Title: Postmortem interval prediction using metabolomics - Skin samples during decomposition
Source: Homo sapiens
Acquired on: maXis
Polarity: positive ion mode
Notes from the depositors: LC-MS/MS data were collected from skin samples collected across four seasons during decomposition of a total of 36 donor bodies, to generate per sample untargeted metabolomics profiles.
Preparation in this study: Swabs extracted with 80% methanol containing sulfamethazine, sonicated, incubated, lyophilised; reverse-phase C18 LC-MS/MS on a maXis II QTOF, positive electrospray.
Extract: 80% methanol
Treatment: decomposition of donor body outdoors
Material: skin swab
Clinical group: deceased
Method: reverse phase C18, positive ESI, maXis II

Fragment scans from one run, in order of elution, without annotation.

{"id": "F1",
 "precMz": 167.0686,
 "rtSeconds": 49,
 "productMz": [84.959,105.013,134.023,148.110,167.068],
 "i": [0.103,0.167,0.031,0.035,1.000]}

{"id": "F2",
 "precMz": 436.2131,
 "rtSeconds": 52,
 "productMz": [105.071,122.097,123.096,233.079],
 "i": [0.296,1.000,0.117,0.064]}

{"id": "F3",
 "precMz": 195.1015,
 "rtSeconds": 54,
 "productMz": [89.059,107.073,120.042,163.071,172.983,195.098],
 "i": [0.149,0.075,0.025,0.130,0.103,1.000]}

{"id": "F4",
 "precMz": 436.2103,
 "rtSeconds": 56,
 "productMz": [105.068,122.015,122.097,175.044,225.075,233.074,262.100,303.093,303.115,337.105],
 "i": [0.281,0.077,1.000,0.145,0.093,0.138,0.107,0.090,0.159,0.090]}

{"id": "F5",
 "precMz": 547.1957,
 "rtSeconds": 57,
 "productMz": [233.073,337.106,338.105],
 "i": [0.135,1.000,0.161]}

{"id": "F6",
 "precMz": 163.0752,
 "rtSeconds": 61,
 "productMz": [102.057,105.028,106.039,163.073],
 "i": [0.076,0.445,0.125,1.000]}

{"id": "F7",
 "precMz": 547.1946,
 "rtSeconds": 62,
 "productMz": [233.074,234.081,337.105,338.103,339.114],
 "i": [0.144,0.046,1.000,0.145,0.042]}

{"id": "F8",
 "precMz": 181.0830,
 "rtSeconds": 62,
 "productMz": [95.977,97.954,106.030,109.070,110.047,129.103,146.090,157.008,159.977,163.065],
 "i": [1.000,0.549,0.610,0.890,0.805,0.708,0.610,0.866,0.561,0.658]}

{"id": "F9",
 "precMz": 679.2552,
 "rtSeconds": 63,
 "productMz": [337.045,337.105,338.110,365.137,366.142,367.140],
 "i": [0.057,0.651,0.081,1.000,0.174,0.043]}

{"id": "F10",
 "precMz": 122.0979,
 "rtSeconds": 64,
 "productMz": [104.861,105.071,122.098],
 "i": [0.037,0.415,1.000]}

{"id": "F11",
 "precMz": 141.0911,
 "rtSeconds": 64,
 "productMz": [95.089,97.064,99.086,113.081,123.051,123.075,123.121,124.082,131.976,141.089],
 "i": [0.283,0.186,0.327,0.164,0.264,0.170,0.145,0.138,0.135,1.000]}

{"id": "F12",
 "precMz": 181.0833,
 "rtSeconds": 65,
 "productMz": [141.963,151.025,157.978,159.069,159.096,163.070,165.075,181.083],
 "i": [0.093,0.106,0.104,0.113,0.106,0.069,0.187,1.000]}

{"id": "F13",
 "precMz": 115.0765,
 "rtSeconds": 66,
 "productMz": [97.066,115.076],
 "i": [0.139,1.000]}

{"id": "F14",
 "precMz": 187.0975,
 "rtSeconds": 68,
 "productMz": [99.078,100.934,114.090,123.075,123.088,127.075,141.090,169.092,170.074,187.099],
 "i": [0.264,0.223,0.269,0.479,0.558,0.207,1.000,0.690,0.240,0.876]}

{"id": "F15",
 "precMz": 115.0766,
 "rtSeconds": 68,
 "productMz": [97.071,115.078],
 "i": [0.153,1.000]}

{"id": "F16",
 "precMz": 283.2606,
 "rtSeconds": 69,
 "productMz": [121.075,121.105,149.054,171.012,189.154,210.193,231.093,247.246,265.247,283.258],
 "i": [0.236,0.272,0.380,0.244,0.248,0.244,0.288,0.444,1.000,0.516]}

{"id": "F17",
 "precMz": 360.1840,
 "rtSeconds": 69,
 "productMz": [105.033,163.076,164.073,179.123,185.105,191.104,202.065,233.061,265.248,266.124],
 "i": [0.244,1.000,0.162,0.069,0.066,0.064,0.066,0.090,0.059,0.059]}

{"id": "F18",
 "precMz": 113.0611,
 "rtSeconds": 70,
 "productMz": [85.067,95.051,95.088,113.061],
 "i": [0.184,0.070,0.106,1.000]}

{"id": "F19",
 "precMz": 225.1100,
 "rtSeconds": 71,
 "productMz": [139.082,145.014,155.073,155.105,159.966,202.090,209.157,219.021,223.066,225.109],
 "i": [0.134,0.102,0.104,0.143,0.112,0.121,0.177,0.114,0.117,1.000]}

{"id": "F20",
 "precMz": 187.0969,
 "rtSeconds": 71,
 "productMz": [81.074,118.069,125.056,126.073,141.092,142.084,168.107,169.085,170.061,170.089],
 "i": [0.459,0.411,0.411,0.617,0.281,0.329,0.384,1.000,0.336,0.527]}

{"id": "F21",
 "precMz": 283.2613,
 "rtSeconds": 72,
 "productMz": [153.030,167.068,171.136,177.158,187.028,199.171,204.089,247.242,265.248,283.259],
 "i": [0.769,0.769,0.898,0.852,0.806,0.731,0.759,1.000,0.833,0.889]}

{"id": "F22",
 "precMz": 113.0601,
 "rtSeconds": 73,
 "productMz": [85.068,113.061],
 "i": [0.390,1.000]}

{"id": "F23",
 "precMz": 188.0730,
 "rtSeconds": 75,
 "productMz": [100.113,105.075,127.079,144.066,146.062,159.963,169.081,171.050,188.072],
 "i": [0.125,0.155,0.212,0.155,0.121,0.101,0.205,0.209,1.000]}

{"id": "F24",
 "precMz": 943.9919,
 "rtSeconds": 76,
 "productMz": [167.047,239.085,300.792,338.940,486.864,602.111,605.778,670.139,883.859,943.997],
 "i": [0.101,0.087,0.087,0.089,0.073,0.089,0.089,0.078,0.085,1.000]}

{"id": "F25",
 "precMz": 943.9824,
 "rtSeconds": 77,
 "productMz": [163.046,337.098,397.055,417.056,471.128,513.163,626.962,654.766,759.918,943.981],
 "i": [0.164,0.096,0.096,0.116,0.093,0.087,0.084,0.114,0.091,1.000]}

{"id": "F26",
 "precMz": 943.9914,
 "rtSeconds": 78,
 "productMz": [182.010,233.081,259.130,303.155,413.163,456.724,527.019,750.071,792.763,943.986],
 "i": [0.092,0.098,0.130,0.092,0.109,0.086,0.086,0.071,0.071,1.000]}

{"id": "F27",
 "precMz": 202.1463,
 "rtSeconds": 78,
 "productMz": [102.063,103.063,156.138,161.075,166.051,167.065,179.002,184.082,185.137,202.145],
 "i": [0.049,0.145,0.049,0.165,0.376,0.132,0.261,0.238,0.155,1.000]}

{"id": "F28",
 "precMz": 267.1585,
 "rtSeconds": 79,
 "productMz": [95.082,121.077,199.177,207.095,232.134,247.076,247.098,249.173,251.191,254.057],
 "i": [1.000,0.742,0.936,0.775,0.791,0.823,0.791,0.823,0.887,0.791]}

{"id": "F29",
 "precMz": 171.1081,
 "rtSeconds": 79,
 "productMz": [82.018,109.107,113.096,126.091,135.076,138.045,152.068,154.061,154.091,164.998],
 "i": [0.363,0.233,0.285,0.689,0.311,0.311,0.368,0.979,1.000,0.332]}

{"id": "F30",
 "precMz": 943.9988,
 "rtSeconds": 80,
 "productMz": [337.096,424.205,459.973,486.968,519.403,539.040,557.136,569.918,607.191,944.001],
 "i": [0.165,0.101,0.089,0.170,0.165,0.085,0.119,0.092,0.117,1.000]}

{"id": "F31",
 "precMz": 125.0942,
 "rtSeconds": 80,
 "productMz": [84.954,107.084,125.096],
 "i": [0.639,0.952,1.000]}

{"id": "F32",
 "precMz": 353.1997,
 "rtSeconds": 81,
 "productMz": [163.073,183.099,193.093,194.095,197.115,205.039,233.035,234.082,255.029,351.091],
 "i": [0.092,0.595,1.000,0.127,0.111,0.111,0.085,0.075,0.089,0.069]}

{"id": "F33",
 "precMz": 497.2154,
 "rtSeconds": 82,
 "productMz": [261.112,337.104,338.107,339.117],
 "i": [0.126,1.000,0.286,0.041]}

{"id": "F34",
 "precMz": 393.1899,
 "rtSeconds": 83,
 "productMz": [183.104,193.091,225.098,231.176,233.077,234.054,234.083,235.070,261.114,389.272],
 "i": [0.111,0.063,0.049,0.055,1.000,0.075,0.160,0.064,0.093,0.050]}

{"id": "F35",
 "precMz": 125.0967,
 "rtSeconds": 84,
 "productMz": [95.050,107.083,120.978,125.098],
 "i": [0.169,0.362,0.145,1.000]}

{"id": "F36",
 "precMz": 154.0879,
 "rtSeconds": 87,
 "productMz": [95.084,97.992,109.090,119.085,126.054,126.092,126.897,137.062,148.029],
 "i": [0.199,0.207,0.618,0.171,0.195,1.000,0.239,0.167,0.235]}

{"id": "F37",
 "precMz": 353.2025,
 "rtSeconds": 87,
 "productMz": [107.071,181.076,183.104,184.088,193.091,194.096,195.064,195.100,233.068,285.182],
 "i": [0.121,0.094,0.475,0.125,1.000,0.226,0.159,0.316,0.096,0.109]}

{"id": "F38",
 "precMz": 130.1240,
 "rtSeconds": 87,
 "productMz": [95.078,115.115,130.122],
 "i": [0.032,0.030,1.000]}

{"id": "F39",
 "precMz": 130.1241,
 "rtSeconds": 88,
 "productMz": [84.950,113.112,130.120],
 "i": [0.161,0.161,1.000]}

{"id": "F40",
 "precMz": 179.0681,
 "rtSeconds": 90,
 "productMz": [134.106,135.048,179.068],
 "i": [0.218,0.208,1.000]}

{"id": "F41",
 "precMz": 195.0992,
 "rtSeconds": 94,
 "productMz": [97.062,134.099,150.067,195.097],
 "i": [0.068,0.170,0.079,1.000]}

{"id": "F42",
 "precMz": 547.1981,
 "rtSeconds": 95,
 "productMz": [233.079,337.105,338.109],
 "i": [0.196,1.000,0.227]}

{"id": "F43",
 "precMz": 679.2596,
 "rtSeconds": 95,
 "productMz": [337.103,338.102,365.135,366.141],
 "i": [0.614,0.076,1.000,0.228]}

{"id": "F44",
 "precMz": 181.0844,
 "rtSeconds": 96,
 "productMz": [105.039,106.075,141.965,157.957,159.972,164.096,165.023,165.087,169.064,181.083],
 "i": [0.017,0.016,0.015,0.012,0.030,0.019,0.020,0.031,0.014,1.000]}

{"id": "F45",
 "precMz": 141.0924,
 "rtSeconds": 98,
 "productMz": [95.048,95.089,96.097,97.034,97.066,98.067,112.956,123.083,125.094],
 "i": [0.066,0.353,0.101,0.079,1.000,0.041,0.060,0.150,0.088]}

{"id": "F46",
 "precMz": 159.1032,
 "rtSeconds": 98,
 "productMz": [88.073,95.093,97.067,99.083,113.076,113.095,123.077,141.092,142.095,159.102],
 "i": [0.067,0.092,0.168,0.062,0.063,0.076,0.149,1.000,0.139,0.160]}

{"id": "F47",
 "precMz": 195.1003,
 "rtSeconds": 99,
 "productMz": [105.032,109.101,121.062,164.062,169.086,177.097,177.164,179.075,195.097],
 "i": [0.034,0.052,0.052,0.053,0.043,0.037,0.056,0.078,1.000]}

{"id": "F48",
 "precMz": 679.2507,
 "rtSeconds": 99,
 "productMz": [337.108,338.107,365.079,365.137,366.140,367.135],
 "i": [0.567,0.185,0.085,1.000,0.258,0.077]}

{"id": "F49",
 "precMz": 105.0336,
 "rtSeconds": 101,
 "productMz": [76.529,105.035],
 "i": [0.034,1.000]}

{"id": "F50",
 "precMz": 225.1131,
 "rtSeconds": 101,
 "productMz": [76.037,102.092,105.032,125.102,163.070,164.038,181.116,189.096,195.038,225.110],
 "i": [0.220,0.186,0.148,0.156,0.104,0.203,0.099,0.110,0.168,1.000]}

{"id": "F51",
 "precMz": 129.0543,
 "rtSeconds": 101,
 "productMz": [101.057,101.062,111.043,111.065,111.081,129.058],
 "i": [0.071,0.109,0.135,0.093,0.084,1.000]}

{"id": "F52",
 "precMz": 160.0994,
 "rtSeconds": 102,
 "productMz": [99.081,100.110,117.092,126.144,141.037,141.092,142.091,151.088,160.098],
 "i": [0.348,0.204,0.194,0.204,0.232,0.727,0.063,0.198,1.000]}

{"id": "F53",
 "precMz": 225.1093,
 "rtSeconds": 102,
 "productMz": [97.101,105.061,156.996,184.953,194.066,194.902,207.178,209.077,209.180,225.110],
 "i": [0.050,0.192,0.170,0.136,0.059,0.061,0.170,0.095,0.187,1.000]}

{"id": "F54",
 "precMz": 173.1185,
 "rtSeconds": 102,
 "productMz": [109.035,127.101,130.115,137.040,137.059,138.069,146.033,146.057,155.109,156.044],
 "i": [0.647,0.514,0.943,0.476,0.705,0.457,0.476,1.000,0.533,0.638]}

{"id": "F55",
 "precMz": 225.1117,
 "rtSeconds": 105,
 "productMz": [90.061,133.089,137.071,162.089,163.143,173.126,185.076,189.132,207.044,225.111],
 "i": [0.086,0.118,0.086,0.148,0.086,0.086,0.099,0.083,0.084,1.000]}

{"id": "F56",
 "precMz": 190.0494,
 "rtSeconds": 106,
 "productMz": [113.903,117.004,125.102,129.058,143.063,162.053,171.064,173.072,173.123,190.047],
 "i": [0.090,0.065,0.089,0.061,0.091,0.541,0.080,0.096,0.089,1.000]}

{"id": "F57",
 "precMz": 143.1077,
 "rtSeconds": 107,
 "productMz": [97.004,97.075,100.116,107.084,125.074,125.091,126.970,131.971,143.105],
 "i": [0.190,0.149,0.143,0.415,0.149,0.643,0.208,0.140,1.000]}

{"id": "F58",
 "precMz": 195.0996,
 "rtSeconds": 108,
 "productMz": [105.071,107.081,121.050,159.082,195.102],
 "i": [0.099,0.025,0.067,0.092,1.000]}

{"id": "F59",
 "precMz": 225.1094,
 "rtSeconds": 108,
 "productMz": [76.040,105.039,139.129,153.084,153.134,208.106,211.093,212.977,222.840,225.108],
 "i": [0.050,0.063,0.079,0.057,0.073,0.066,0.072,0.092,0.052,1.000]}

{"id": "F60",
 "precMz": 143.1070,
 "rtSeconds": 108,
 "productMz": [107.050,107.086,109.102,113.953,143.110],
 "i": [0.040,0.047,0.246,0.203,1.000]}
